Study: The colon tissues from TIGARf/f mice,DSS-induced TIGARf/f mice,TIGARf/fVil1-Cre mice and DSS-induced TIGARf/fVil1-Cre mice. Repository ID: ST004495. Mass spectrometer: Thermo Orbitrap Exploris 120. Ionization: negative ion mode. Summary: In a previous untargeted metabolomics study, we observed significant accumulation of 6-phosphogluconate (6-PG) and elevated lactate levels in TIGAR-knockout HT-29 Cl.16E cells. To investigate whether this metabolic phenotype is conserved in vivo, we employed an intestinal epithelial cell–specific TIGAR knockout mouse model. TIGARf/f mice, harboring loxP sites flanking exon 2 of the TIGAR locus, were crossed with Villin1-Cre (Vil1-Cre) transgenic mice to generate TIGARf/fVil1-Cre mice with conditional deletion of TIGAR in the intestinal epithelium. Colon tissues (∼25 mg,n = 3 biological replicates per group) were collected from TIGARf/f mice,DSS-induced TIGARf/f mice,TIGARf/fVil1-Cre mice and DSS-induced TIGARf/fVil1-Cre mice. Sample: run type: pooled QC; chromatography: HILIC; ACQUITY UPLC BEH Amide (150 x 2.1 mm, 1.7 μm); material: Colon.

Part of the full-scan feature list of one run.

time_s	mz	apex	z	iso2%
341	71.0139	1.7e6	1	-
341	221.0307	1.5e6	1	14
342	89.0244	4.5e6	1	-
342	179.0561	2.1e6	1	2
342	278.0882	1.8e6	-	-
342	102.0197	1.4e6	-	-
342	116.0718	1.8e6	1	-
342	134.0473	1.5e6	1	-
343	112.9857	1.4e6	1	-
344	182.0320	1.4e6	1	-
345	112.9856	1.6e6	-	-
346	208.9850	3.4e6	-	-
346	185.0220	1.4e6	-	-
347	124.0074	2.5e8	1	4
347	249.0220	1.2e7	1	9
347	499.0511	5.9e6	1	20
347	374.0361	2.8e6	1	13
347	125.0068	1.8e6	-	-
347	79.9573	5.7e6	-	-
347	286.9779	2.3e6	1	15
347	749.0803	2.2e6	1	32
347	624.0658	2.2e6	1	24
347	874.0948	1.6e6	1	38
347	202.0788	1.4e6	1	-
348	119.9761	4.6e6	1	5
348	146.0459	1.8e6	1	-
348	271.0040	7.4e6	1	9
348	208.9850	5.0e6	1	4
349	182.0320	3.1e6	1	-
349	139.0262	1.9e6	1	-
349	119.9761	1.4e6	-	-
350	128.0353	5.4e6	1	1
350	213.0129	1.8e6	1	-
352	85.0043	1.3e6	-	-
354	237.0915	6.5e6	1	5
360	146.9660	4.7e6	-	-
361	134.0473	1.7e6	-	-
361	143.9914	2.2e6	-	-
361	221.0307	1.7e6	-	-
362	70.3377	1.6e6	-	-
362	127.0013	4.0e6	-	-
362	567.0064	1.8e6	1	-
362	821.0021	1.5e6	-	-
362	903.0053	1.4e6	1	-
362	985.0089	1.3e6	-	-
362	731.0123	1.3e6	1	-
363	649.0097	1.7e6	1	12
363	291.0074	3.5e6	-	-
363	537.0165	3.2e6	1	-
363	141.0170	3.3e8	1	1
363	305.0231	1.6e8	1	2
363	387.0256	1.6e8	1	2
363	469.0289	1.2e8	1	4
363	551.0321	1.1e8	1	4
363	223.0200	8.3e7	1	1
363	633.0352	8.2e7	1	5
363	715.0382	5.9e7	1	6
363	797.0413	2.4e7	1	8
363	879.0442	1.4e7	1	6
363	961.0471	1.1e7	1	6
363	1043.0504	4.7e6	1	8
363	70.3377	4.0e6	-	-
363	373.0100	3.3e6	1	-
363	455.0130	3.0e6	1	-
363	1002.0487	3.0e6	2	-
363	920.0461	2.1e6	1	-
363	127.0013	4.2e6	-	-
363	79.4493	2.6e6	-	-
363	619.0196	2.3e6	-	-
363	701.0224	1.8e6	1	-
363	124.0017	1.5e6	-	-
363	209.0043	1.4e6	-	-
364	202.0788	7.3e6	1	-
364	203.0870	1.5e6	-	-
365	141.0112	2.0e6	-	-
365	141.0221	3.9e6	-	-
365	141.0254	1.4e6	-	-
367	143.9915	2.4e6	1	-
368	221.0307	1.9e6	-	-
368	119.0170	1.3e6	1	-
369	134.0473	1.6e6	1	-
373	146.9660	5.6e6	-	-
382	88.0404	3.8e6	-	-
385	215.0398	2.2e6	1	-
385	89.0439	1.6e6	1	-
385	130.0622	9.4e6	1	1
386	283.1137	9.1e6	1	1
386	212.0653	1.3e6	1	-
386	88.0404	5.2e7	1	-
386	85.0295	5.8e6	1	1
386	436.1648	1.4e6	1	2
386	129.0194	3.6e6	1	1
387	245.0432	5.0e6	1	2
398	217.0030	3.0e6	-	-
401	74.0247	2.9e6	-	-
402	146.9660	5.8e6	1	-
402	74.0247	2.9e6	1	1
405	74.0248	2.2e6	-	-
411	242.0800	8.0e7	1	1
411	316.1168	5.1e7	1	2
